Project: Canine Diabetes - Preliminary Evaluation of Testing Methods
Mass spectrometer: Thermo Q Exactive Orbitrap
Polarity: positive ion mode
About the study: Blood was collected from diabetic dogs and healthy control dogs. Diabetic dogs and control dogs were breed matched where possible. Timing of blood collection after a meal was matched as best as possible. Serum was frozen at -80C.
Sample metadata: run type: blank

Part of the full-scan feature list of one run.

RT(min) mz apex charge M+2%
7.42 90.549 8.5e4 - -
7.42 90.507 1.2e5 - -
7.45 314.180 1.1e5 - -
7.45 144.081 1.7e5 - -
7.45 83.517 1.5e5 - -
7.46 102.060 1.6e5 - -
7.46 82.022 3.6e5 - -
7.47 180.100 6.6e4 - -
7.47 136.112 5.3e5 1 -
7.47 182.115 6.7e4 - -
7.49 117.054 1.0e5 - -
7.52 90.549 7.7e4 - -
7.52 90.507 1.3e5 - -
7.53 344.227 6.2e5 1 -
7.53 327.200 1.3e5 - -
7.54 349.182 1.7e5 1 -
7.54 77.999 1.3e5 - -
7.54 90.507 1.1e5 - -
7.55 91.024 2.1e5 - -
7.56 174.112 8.6e4 - -
7.57 79.018 3.9e5 - -
7.57 117.091 2.3e5 - -
7.57 194.175 2.6e5 - -
7.57 166.143 2.2e5 - -
7.57 172.102 1.9e5 - -
7.58 131.106 2.4e5 - -
7.59 73.065 2.0e5 - -
7.59 84.064 2.5e5 - -
7.59 135.062 1.3e5 - -
7.60 83.517 1.4e5 - -
7.61 83.517 1.5e5 - -
7.61 191.127 7.8e4 - -
7.62 213.109 1.6e5 - -
7.62 99.014 2.1e5 - -
7.62 144.081 7.1e4 - -
7.63 195.099 1.2e5 - -
7.64 255.943 1.0e5 - -
7.64 167.070 6.7e4 - -
7.65 90.548 8.1e4 - -
7.65 197.992 7.6e4 - -
7.65 358.206 1.2e5 - -
7.66 193.143 2.3e5 1 -
7.66 90.507 1.2e5 - -
7.67 90.507 1.3e5 - -
7.69 90.507 1.4e5 - -
7.70 79.018 3.6e5 - -
7.70 388.253 4.8e5 1 -
7.70 393.208 1.2e5 - -
7.71 371.227 8.9e4 - -
7.71 90.507 1.2e5 - -
7.73 144.081 1.4e5 - -
7.74 83.517 1.5e5 - -
7.74 167.070 7.5e4 - -
7.74 243.182 6.8e4 2 -
7.74 111.117 3.9e5 1 -
7.74 99.014 2.1e5 - -
7.74 129.127 9.1e4 - -
7.74 82.022 3.9e5 - -
7.74 88.076 3.1e5 - -
7.74 90.507 1.5e5 - -
7.76 99.014 1.9e5 - -
7.77 204.138 7.4e4 - -
7.78 102.062 1.8e5 - -
7.78 90.507 1.4e5 - -
7.82 402.232 9.7e4 - -
7.82 90.550 6.8e4 - -
7.83 130.509 1.9e5 - -
7.84 173.030 5.8e5 - -
7.84 83.517 1.6e5 - -
7.85 208.133 7.7e4 - -
7.85 432.280 3.7e5 1 -
7.85 141.044 1.1e5 - -
7.85 437.235 8.7e4 - -
7.86 114.073 1.2e5 - -
7.86 82.019 1.0e5 - -
7.87 79.018 3.3e5 - -
7.88 99.014 2.1e5 - -
7.89 91.524 1.4e5 - -
7.89 90.507 1.4e5 - -
7.89 82.022 4.2e5 - -
7.90 102.006 2.1e5 - -
7.91 90.507 1.4e5 - -
7.92 73.532 1.1e5 - -
7.92 82.022 4.2e5 - -
7.93 83.517 1.6e5 - -
7.93 90.507 1.5e5 - -
7.95 102.007 2.1e5 - -
7.97 79.018 3.2e5 - -
7.97 446.258 7.5e4 - -
7.98 82.022 4.4e5 - -
7.98 337.088 1.1e5 - -
7.98 476.306 2.3e5 1 -
7.99 90.507 1.2e5 - -
7.99 146.038 6.8e4 - -
7.99 107.031 9.3e4 - -
8.00 227.982 1.3e5 - -
8.01 79.018 3.4e5 - -
8.01 90.507 1.5e5 - -
8.01 136.112 3.5e5 1 -
8.01 155.117 4.9e5 1 -
